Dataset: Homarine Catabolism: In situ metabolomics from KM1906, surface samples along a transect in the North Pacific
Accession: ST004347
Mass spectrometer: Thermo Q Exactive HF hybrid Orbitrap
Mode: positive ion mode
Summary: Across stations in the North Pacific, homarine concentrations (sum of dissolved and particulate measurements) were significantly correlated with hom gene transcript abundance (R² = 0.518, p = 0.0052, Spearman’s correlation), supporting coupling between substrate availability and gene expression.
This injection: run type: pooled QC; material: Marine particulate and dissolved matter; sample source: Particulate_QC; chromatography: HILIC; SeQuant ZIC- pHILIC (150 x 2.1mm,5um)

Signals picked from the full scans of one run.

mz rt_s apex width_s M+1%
73.065 1230 4.1e4 33 -
183.033 1230 3.4e4 34 -
142.048 1232 5.3e4 17 -
439.995 1232 3.7e4 14 -
141.114 1232 3.1e4 18 -
159.065 1233 4.3e4 51 -
211.097 1234 3.5e4 86 -
343.154 1235 5.5e4 19 -
227.250 1235 4.8e4 15 -
383.400 1235 3.5e4 4 -
229.950 1235 3.0e4 5 -
77.039 1236 6.2e4 5 -
140.067 1236 3.9e4 18 -
289.984 1236 3.5e4 47 -
142.123 1236 3.4e4 53 -
159.975 1236 3.0e4 20 -
230.065 1237 3.4e4 16 -
141.014 1237 3.0e4 15 -
89.072 1238 6.3e4 8 -
150.027 1238 6.2e4 81 -
213.972 1239 3.6e4 11 -
544.939 1240 3.5e4 10 -
241.155 1241 3.5e4 35 -
327.001 1241 3.2e4 10 -
122.097 1241 3.2e4 15 -
267.977 1243 3.7e4 55 -
104.050 1243 3.1e4 6 -
350.017 1243 3.0e4 15 -
416.979 1244 4.5e4 50 -
260.151 1244 3.3e4 26 -
80.050 1244 9.3e4 71 -
77.039 1244 5.1e4 5 -
214.972 1245 3.8e4 14 -
102.536 1245 3.6e4 5 -
126.066 1245 3.4e4 24 -
254.999 1245 3.3e4 44 -
97.077 1245 3.0e4 9 -
177.055 1246 1.6e5 359 -
247.961 1246 4.2e4 64 -
167.107 1246 4.0e4 17 -
178.023 1246 4.0e4 17 -
341.104 1246 3.8e4 14 -
647.884 1246 3.0e4 34 -
223.097 1247 1.3e5 352 -
180.073 1247 4.7e4 7 -
343.296 1247 3.8e4 70 -
251.985 1247 3.4e4 28 -
199.053 1247 3.3e4 29 -
104.107 1247 2.9e4 6 -
227.250 1248 5.2e4 8 -
166.114 1248 3.2e4 14 -
439.995 1248 3.1e4 27 -
219.990 1248 3.0e4 24 -
229.199 1249 3.6e4 16 -
98.097 1249 3.3e4 42 -
454.961 1249 3.3e4 15 -
169.122 1249 3.2e4 25 -
502.915 1249 3.1e4 27 -
107.086 1250 3.3e4 34 -
498.916 1251 3.1e4 14 -
133.967 1251 3.0e4 8 -
392.288 1252 3.8e4 53 -
137.056 1252 2.9e4 20 -
271.275 1253 4.3e4 37 -
191.957 1254 4.0e4 103 -
106.038 1254 3.6e4 33 -
188.924 1254 3.6e4 24 -
273.127 1254 3.2e4 14 -
183.036 1254 3.1e4 14 -
159.975 1254 3.0e4 15 -
104.050 1255 3.5e4 10 -
130.086 1255 3.1e4 6 -
227.247 1256 5.8e4 55 -
218.003 1256 4.7e4 43 -
83.039 1256 3.8e4 48 -
109.102 1257 4.4e4 124 -
153.091 1257 4.2e4 17 -
243.017 1257 4.0e4 17 -
123.117 1257 3.2e4 28 -
261.006 1257 3.0e4 9 -
77.039 1258 6.4e4 5 -
503.913 1258 4.2e4 12 -
157.134 1259 4.9e4 11 -
91.543 1261 8.1e4 56 -
95.546 1261 5.1e4 16 -
91.030 1261 3.3e4 31 -
327.001 1261 3.1e4 17 -
208.967 1261 3.1e4 17 -
99.971 1262 3.0e4 9 -
159.008 1263 4.2e4 24 -
499.952 1263 3.5e4 63 -
260.009 1263 3.3e4 44 -
69.045 1264 3.8e4 32 -
140.016 1264 3.0e4 19 -
97.077 1265 3.0e4 33 -
649.883 1266 3.1e4 5 -
131.118 1267 3.1e4 10 -
102.029 1267 3.0e4 10 -
278.995 1267 3.0e4 7 -
544.939 1267 2.9e4 11 -
